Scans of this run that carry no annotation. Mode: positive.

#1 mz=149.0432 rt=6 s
105.030:100 131.997:31

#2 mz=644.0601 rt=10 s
149.055:31 452.869:27 468.783:42 478.948:27 506.799:29 554.649:31 554.782:29 568.780:27 602.014:100 641.004:66

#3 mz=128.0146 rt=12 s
84.075:5 84.952:13 86.953:8 104.961:4 104.997:13 110.004:51 111.007:11 119.025:5 123.013:5 128.014:100

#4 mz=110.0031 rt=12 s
82.006:33 83.007:17 86.986:87 87.121:14 87.985:10 96.983:39 100.018:100 101.019:10 104.997:45 110.004:68

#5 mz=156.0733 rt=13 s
95.056:2 110.065:53 111.068:3 115.951:2 151.034:2 156.073:100

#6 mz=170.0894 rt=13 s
86.986:3 110.976:3 110.997:4 112.891:4 124.061:4 124.082:14 147.022:12 148.024:5 165.035:7 170.090:100

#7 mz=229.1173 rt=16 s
89.021:4 98.056:6 124.984:5 132.061:29 157.020:6 169.033:28 169.098:4 181.056:5 186.956:4 229.118:100

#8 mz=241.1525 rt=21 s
164.116:1 165.062:2 168.087:5 179.080:2 196.084:8 204.006:1 222.099:3 223.122:2 224.097:2 241.153:100

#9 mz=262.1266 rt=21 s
85.023:22 98.979:13 134.003:10 138.046:9 164.032:8 181.054:7 198.007:11 216.028:17 216.990:17 262.126:100

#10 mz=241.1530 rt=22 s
115.032:2 128.102:2 145.050:2 165.055:3 181.033:2 188.188:3 196.081:3 196.124:2 213.988:2 241.153:100

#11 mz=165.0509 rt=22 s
87.005:8 97.985:7 105.029:7 119.045:34 123.039:100 124.041:11 133.029:9 147.041:46 151.039:8 165.049:42

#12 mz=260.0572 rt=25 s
114.063:7 145.057:7 151.071:3 163.074:20 164.072:4 180.099:52 181.100:9 216.028:3 243.026:4 260.058:100

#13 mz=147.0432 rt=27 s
86.053:100 103.016:4 104.065:10 119.013:13 124.031:3 147.043:27

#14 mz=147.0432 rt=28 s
86.054:100 87.039:24 100.997:5 111.001:6 120.004:5 128.056:5 129.072:6 130.051:9 135.017:5 147.040:10

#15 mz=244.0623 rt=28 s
86.090:5 150.055:10 152.031:6 153.033:12 163.057:11 181.069:100 182.072:16 204.050:6 206.062:5 228.094:5

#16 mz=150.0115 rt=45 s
90.895:46 105.027:100 106.028:54 107.080:67 122.012:44 138.009:90 147.047:85

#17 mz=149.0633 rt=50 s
105.024:100 106.088:22 130.976:30 132.000:25 139.027:42

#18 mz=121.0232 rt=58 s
92.043:6 96.984:5 121.022:100

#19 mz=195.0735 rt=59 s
116.995:3 120.039:100 121.024:90 138.052:6 168.018:4 172.955:4 189.939:5 195.074:22

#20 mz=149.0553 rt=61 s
90.942:6 105.018:6 128.017:5 130.081:10 149.055:100

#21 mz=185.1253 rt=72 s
98.054:7 100.069:9 114.959:10 125.102:16 126.087:91 135.021:6 143.112:18 148.958:7 170.053:7 185.126:100

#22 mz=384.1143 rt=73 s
136.057:6 162.069:16 234.062:7 252.072:100 253.074:20 254.071:7 258.964:7 304.990:8 348.105:7 384.118:65

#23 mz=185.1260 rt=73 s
84.952:6 103.989:7 125.109:11 126.086:52 143.120:11 144.127:13 161.969:6 181.953:15 182.002:12 185.127:100

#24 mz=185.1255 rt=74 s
116.944:9 125.098:12 126.089:48 131.939:7 139.003:14 143.111:8 144.099:8 163.932:11 167.112:8 185.126:100

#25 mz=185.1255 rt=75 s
90.942:7 92.932:7 98.982:8 116.065:7 125.103:13 126.087:100 138.996:17 143.111:31 175.070:9 185.123:83

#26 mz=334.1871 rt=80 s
105.025:10 149.056:100 150.062:19 187.009:13 188.921:9 259.080:11 268.883:10 270.925:10 310.899:10 334.186:24

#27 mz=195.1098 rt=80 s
89.055:7 134.020:8 134.939:9 153.039:7 170.962:7 177.014:6 179.063:8 179.088:11 195.109:100

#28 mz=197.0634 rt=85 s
111.073:4 113.933:6 138.057:4 140.042:12 154.930:5 156.957:5 174.970:7 179.079:3 182.989:5 197.064:100

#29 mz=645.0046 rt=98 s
186.032:90 434.835:87 450.805:67 462.847:67 543.188:100 549.100:83 558.864:60 581.770:97 589.115:73

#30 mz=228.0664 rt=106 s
122.056:8 150.050:12 172.949:4 180.064:9 181.073:10 186.952:6 197.011:5 198.013:5 204.963:8 228.065:100

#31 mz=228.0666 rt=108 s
122.055:1 145.924:1 150.051:13 151.052:1 166.050:1 180.061:1 181.069:3 198.072:6 199.079:3 228.067:100

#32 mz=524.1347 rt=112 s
158.932:8 167.027:7 167.085:11 184.095:17 214.052:100 215.059:7 216.049:12 275.926:8 312.095:8 524.127:23

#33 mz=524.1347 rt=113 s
152.067:18 165.009:10 167.090:27 182.079:7 184.092:30 214.051:100 215.053:15 311.083:6 386.016:6 524.136:11

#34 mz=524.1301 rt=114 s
152.067:14 167.088:23 184.030:6 214.049:100 215.052:11 311.070:6 311.092:7 337.125:7 419.909:9 522.098:10

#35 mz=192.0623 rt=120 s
129.014:4 135.048:4 145.046:6 146.054:100 147.054:11 147.076:10 150.011:10 163.053:5 181.031:8 192.063:51

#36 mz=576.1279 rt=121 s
180.064:13 210.041:18 254.036:15 346.122:10 371.082:10 383.086:13 396.088:10 397.074:59 415.083:100 416.084:25

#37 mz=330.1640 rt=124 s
86.089:7 106.043:7 149.056:100 235.033:13 246.041:7 260.030:11 263.028:7 290.881:8 311.033:18 311.172:8

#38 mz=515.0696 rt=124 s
268.103:20 282.126:22 283.131:34 314.089:19 348.058:11 394.052:10 435.115:100 436.118:24 437.114:14 515.077:10

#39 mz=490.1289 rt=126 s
163.103:9 281.114:12 282.133:8 299.081:13 312.951:9 314.097:100 315.092:12 316.103:9 381.748:9 490.128:85

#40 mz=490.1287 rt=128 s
114.020:5 266.090:6 298.057:7 314.094:85 315.099:29 342.984:6 372.955:5 384.966:5 485.012:6 490.132:100

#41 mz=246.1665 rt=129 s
85.020:11 130.059:4 158.922:3 182.985:3 187.092:31 201.092:3 211.037:3 235.031:3 246.168:100

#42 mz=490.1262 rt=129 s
210.111:6 314.093:92 315.098:16 316.084:9 338.100:4 387.446:5 392.951:4 417.038:4 472.190:4 490.126:100

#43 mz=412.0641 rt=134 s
136.071:21 137.079:16 151.095:24 168.045:30 198.053:34 199.022:9 299.121:16 330.991:8 332.106:100 333.103:15

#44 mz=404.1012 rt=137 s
159.021:6 163.069:6 181.091:6 228.066:49 228.113:5 229.065:8 262.971:5 351.177:6 386.096:21 404.101:100

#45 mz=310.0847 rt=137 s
130.045:21 181.040:100 182.043:10 183.037:3 310.085:17

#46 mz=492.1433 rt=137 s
151.091:2 182.059:12 183.066:5 283.133:3 314.102:3 316.111:59 317.112:7 318.108:4 490.133:2 492.143:100

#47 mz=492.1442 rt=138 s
135.049:2 151.097:2 182.062:12 314.088:2 315.104:2 316.110:37 317.113:9 490.130:2 492.143:100

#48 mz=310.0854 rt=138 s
130.044:29 168.010:4 181.040:100 182.045:14 217.090:4 226.976:4 244.966:4 249.004:3 263.022:4 285.980:4

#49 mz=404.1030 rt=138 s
89.047:3 182.076:2 198.069:7 214.050:3 226.124:2 228.066:37 229.059:2 230.063:4 268.107:3 404.099:100

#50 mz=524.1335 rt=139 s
165.063:5 168.101:6 182.057:7 214.053:4 346.121:62 347.134:8 348.101:28 349.107:5 522.154:100 524.135:88

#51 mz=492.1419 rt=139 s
182.060:17 183.064:6 283.132:6 284.139:7 314.092:10 316.109:58 317.111:15 318.120:7 490.135:14 492.144:100

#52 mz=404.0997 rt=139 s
120.078:4 163.074:14 185.051:5 198.078:5 228.068:42 229.069:9 230.075:4 294.982:4 309.999:4 404.099:100

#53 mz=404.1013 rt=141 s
149.057:4 150.048:6 163.070:8 228.067:64 229.070:4 241.035:4 286.120:5 317.148:5 356.211:5 404.102:100

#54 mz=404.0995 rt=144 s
157.048:5 177.055:3 198.071:5 199.094:3 228.067:33 229.071:5 336.123:3 380.686:4 385.002:3 404.101:100

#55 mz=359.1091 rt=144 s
121.055:7 150.085:39 163.070:14 184.032:11 196.078:30 199.014:9 230.065:23 254.040:7 357.144:8 359.108:100

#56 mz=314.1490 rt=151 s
149.055:39 150.057:5 281.112:3 282.115:2 283.100:2 284.101:3 298.113:4 299.124:5 312.082:2 314.149:100

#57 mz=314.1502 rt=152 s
149.055:89 150.088:5 182.028:4 255.093:4 266.091:4 271.047:5 295.066:4 299.130:6 312.138:5 314.149:100

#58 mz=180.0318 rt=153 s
107.066:6 122.054:23 123.065:6 136.069:14 139.059:12 150.050:26 163.058:11 165.008:22 168.062:31 180.032:100

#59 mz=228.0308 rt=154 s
167.065:18 180.059:15 181.071:12 194.029:14 196.003:14 199.151:10 209.080:15 210.017:43 211.028:41 228.031:100

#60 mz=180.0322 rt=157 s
85.057:4 102.964:7 115.991:5 133.062:4 136.023:5 150.050:4 163.073:8 165.010:22 166.022:4 180.032:100

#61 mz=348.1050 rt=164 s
136.071:13 150.085:8 151.095:66 152.086:8 168.099:12 180.042:9 181.053:7 198.055:100 346.109:7 346.221:12

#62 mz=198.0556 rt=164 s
136.055:3 150.087:8 151.080:3 165.017:3 166.065:7 167.070:5 180.045:37 181.046:15 182.055:3 198.056:100

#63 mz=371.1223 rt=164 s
190.082:56 204.023:9 220.037:31 221.027:18 222.030:9 298.106:10 328.706:10 369.181:8 369.220:11 371.120:100

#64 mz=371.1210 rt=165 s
190.082:84 191.013:11 204.027:33 220.033:28 221.031:44 239.045:14 268.018:12 298.104:10 369.157:24 371.119:100

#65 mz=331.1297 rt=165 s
120.078:2 149.057:12 150.058:3 150.086:2 153.127:2 255.130:2 268.093:2 283.121:5 316.099:5 331.130:100

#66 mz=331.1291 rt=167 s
149.054:10 150.087:2 258.124:2 271.138:3 272.145:3 273.154:3 293.144:2 298.148:4 316.106:4 331.130:100

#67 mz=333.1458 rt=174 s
105.028:10 149.058:31 150.090:18 151.105:10 152.088:11 182.060:60 300.163:20 331.130:86 331.217:15 333.144:100

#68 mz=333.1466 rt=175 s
135.051:7 149.055:37 150.089:5 152.088:10 182.059:31 258.139:6 300.164:8 331.127:100 331.219:8 333.144:79

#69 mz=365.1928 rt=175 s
141.015:34 205.160:37 219.087:44 254.156:44 269.197:34 277.084:33 313.215:39 317.185:38 319.186:49 365.197:100

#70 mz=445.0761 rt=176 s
147.106:6 151.094:11 182.061:100 183.068:14 223.098:6 235.170:6 285.142:12 300.162:23 339.095:6 365.123:48

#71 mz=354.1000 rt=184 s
152.100:4 162.055:4 171.038:4 189.051:35 200.023:4 269.010:8 272.135:4 274.142:100 275.145:23 354.102:83

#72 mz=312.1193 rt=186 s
85.021:26 121.096:6 149.054:14 149.095:6 157.044:6 251.128:14 253.135:5 277.149:6 310.199:100 312.121:77

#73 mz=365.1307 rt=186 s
124.116:7 208.996:7 225.077:6 243.033:7 243.095:6 258.070:6 295.999:7 316.190:6 363.217:10 365.134:100

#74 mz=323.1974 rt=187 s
171.078:10 213.125:7 215.149:7 216.009:5 221.068:7 223.122:8 255.036:6 269.006:6 287.221:6 323.193:100

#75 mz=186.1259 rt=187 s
75.020:7 76.999:7 89.034:11 139.106:8 145.065:7 145.100:27 146.099:7 162.999:8 163.111:100 181.120:21

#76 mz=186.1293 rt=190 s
75.012:5 84.954:10 93.031:9 142.955:6 144.986:10 145.099:31 163.111:100 164.119:12 181.123:35 186.129:10

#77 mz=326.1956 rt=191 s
85.022:13 86.023:3 144.101:3 165.088:11 183.099:17 184.101:3 267.123:22 268.130:4 269.123:3 326.197:100

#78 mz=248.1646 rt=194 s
95.071:4 135.112:18 136.117:4 153.121:27 154.127:8 171.134:11 231.140:100 232.143:4 237.094:4 248.167:17

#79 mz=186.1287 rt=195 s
75.016:9 79.015:5 116.966:7 121.065:6 127.083:16 145.101:36 163.111:100 164.132:6 181.123:14 186.128:10

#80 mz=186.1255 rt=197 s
75.017:11 89.038:8 99.058:14 125.134:8 127.090:17 145.099:13 161.961:7 163.112:100 181.123:18 186.126:16

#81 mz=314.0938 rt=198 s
105.028:5 149.056:86 150.058:7 213.003:3 236.129:4 266.921:3 299.070:3 312.213:17 314.096:100

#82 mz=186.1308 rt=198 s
75.019:16 127.091:38 145.099:60 146.102:22 163.112:100 164.115:10 164.907:9 177.018:13 181.122:40 186.128:20

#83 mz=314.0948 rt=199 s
85.022:4 136.073:2 149.056:25 255.108:2 255.156:4 256.113:3 281.115:3 282.125:2 312.217:3 314.095:100

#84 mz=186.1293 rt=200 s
75.019:7 103.053:8 127.092:16 145.102:16 146.107:6 163.110:100 163.928:4 164.114:8 181.120:25 182.127:7

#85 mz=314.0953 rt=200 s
85.023:5 149.056:20 153.123:3 255.111:3 255.162:6 256.119:3 256.166:2 266.092:2 281.118:5 314.096:100

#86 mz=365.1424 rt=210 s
214.073:79 252.953:73 264.875:64 269.142:85 280.944:76 285.002:88 340.017:73 353.058:64 359.039:85 363.214:100

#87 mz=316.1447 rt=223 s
105.026:10 149.030:6 149.056:100 150.055:11 180.102:16 182.047:7 240.052:6 247.080:6 266.102:7 288.074:6

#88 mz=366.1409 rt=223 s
243.093:11 253.044:15 262.954:15 303.169:21 324.029:16 339.231:16 346.020:13 346.969:19 366.139:100

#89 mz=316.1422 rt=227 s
105.028:11 124.070:7 149.056:100 150.058:19 166.087:8 213.004:8 224.055:9 265.071:8 267.106:9 275.006:7

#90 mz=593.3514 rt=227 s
180.099:76 181.102:9 303.169:100 304.173:23 305.183:27 468.250:5 470.255:7

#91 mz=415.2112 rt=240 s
111.038:7 116.990:7 119.081:100 120.082:11 135.077:19 205.065:8 359.223:10 367.874:7 370.953:7 395.221:7

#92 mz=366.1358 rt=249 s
145.028:18 196.993:20 204.113:23 227.959:29 230.940:18 290.033:24 334.378:23 342.864:25 361.442:16 366.140:100

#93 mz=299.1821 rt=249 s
99.976:6 148.945:4 193.117:5 197.035:5 249.950:5 253.179:9 279.232:4 283.175:7 297.154:5 299.179:100

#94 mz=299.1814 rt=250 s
162.993:6 198.886:5 204.017:5 222.946:6 248.950:5 253.165:5 257.894:5 262.882:7 283.176:10 299.182:100

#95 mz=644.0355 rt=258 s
235.031:68 263.963:61 334.993:61 404.973:56 476.027:100 510.759:54 550.511:61 583.100:98 601.037:54 605.982:56

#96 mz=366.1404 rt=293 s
119.082:33 215.004:19 228.876:26 243.097:47 249.100:21 297.985:18 308.756:31 326.774:22 362.826:18 366.141:100

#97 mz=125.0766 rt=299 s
84.953:11 125.079:100

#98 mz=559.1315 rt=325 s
211.010:2 225.063:2 226.037:2 337.090:2 357.064:3 358.069:2 372.096:2 373.097:7 374.100:3 559.132:100

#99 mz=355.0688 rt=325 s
89.036:10 127.089:10 131.089:16 313.291:11 314.286:10 331.305:100 332.311:18 349.309:12 353.270:10 355.070:16

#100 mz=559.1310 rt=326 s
223.067:4 225.061:2 356.072:2 357.071:5 371.094:3 372.101:3 373.098:10 374.106:2 447.119:2 559.130:100

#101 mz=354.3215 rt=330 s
76.996:11 83.064:6 97.007:6 100.056:7 131.081:14 168.080:7 313.292:14 331.302:100 332.310:12 354.317:30

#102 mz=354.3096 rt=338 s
78.006:12 79.012:16 127.090:14 131.085:11 147.081:16 313.291:32 331.301:100 332.298:41 333.317:12 352.371:11

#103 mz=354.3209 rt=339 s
79.016:18 131.083:21 295.286:10 313.297:43 314.301:26 315.293:12 331.302:100 332.307:41 349.320:13 354.317:48

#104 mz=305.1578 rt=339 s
198.100:6 209.102:6 213.090:8 230.889:6 254.905:7 262.832:8 282.908:8 298.893:10 303.141:12 305.156:100

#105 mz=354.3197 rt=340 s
76.997:24 107.045:7 150.097:9 313.290:25 331.304:100 332.307:26 335.120:11 342.358:8 352.362:9 354.318:51

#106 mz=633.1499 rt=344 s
224.062:7 225.049:5 355.075:4 356.070:7 361.027:6 371.097:6 372.106:7 373.099:11 374.098:10 633.151:100

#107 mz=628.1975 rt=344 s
223.060:50 281.050:17 297.083:21 299.059:20 355.068:56 356.071:16 357.064:18 371.100:100 372.100:32 445.116:16

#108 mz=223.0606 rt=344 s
125.958:11 153.951:7 155.971:7 175.990:9 190.994:7 198.973:11 200.970:19 207.035:8 209.013:18 223.063:100

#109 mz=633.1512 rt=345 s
223.056:5 225.056:3 355.071:4 356.061:3 357.068:6 371.102:6 372.104:6 373.099:8 374.097:4 633.149:100

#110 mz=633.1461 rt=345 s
147.062:5 223.063:10 298.087:6 357.067:14 361.042:6 371.101:10 373.097:13 374.102:6 448.123:10 633.150:100

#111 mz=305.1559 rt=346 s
188.876:7 217.193:6 244.895:17 250.887:9 262.890:9 278.924:8 280.899:9 282.899:7 303.135:8 305.156:100

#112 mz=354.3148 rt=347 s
95.009:11 111.056:7 131.081:12 147.082:8 313.292:13 331.303:100 332.314:19 333.293:8 349.314:10 354.318:48

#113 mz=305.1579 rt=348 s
80.943:4 191.881:4 193.081:5 262.892:17 270.911:5 280.901:27 281.888:5 303.136:9 303.169:5 305.156:100

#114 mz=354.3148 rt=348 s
85.041:10 129.067:12 251.228:10 274.923:11 293.265:12 313.294:28 331.303:100 333.315:10 349.308:23 354.320:48

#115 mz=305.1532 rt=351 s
80.939:6 121.021:4 232.878:8 236.910:4 244.882:5 280.894:7 281.899:14 282.887:7 283.176:7 305.156:100

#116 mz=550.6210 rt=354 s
233.131:56 298.347:84 305.141:100 337.106:62 342.034:76 383.243:53 503.090:62 530.989:51 547.332:78 548.047:84

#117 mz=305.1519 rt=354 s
147.004:5 180.098:8 236.901:12 244.889:5 280.900:8 282.904:5 298.917:10 300.910:6 303.140:10 305.155:100

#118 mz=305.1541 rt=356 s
180.960:7 209.900:6 246.886:7 249.883:7 254.898:7 262.885:7 280.898:9 282.898:20 303.180:6 305.156:100

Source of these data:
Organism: Homo sapiens
Instrument: maXis
Material: urine
Clinical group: healthy
Dataset: DrugMetabolism
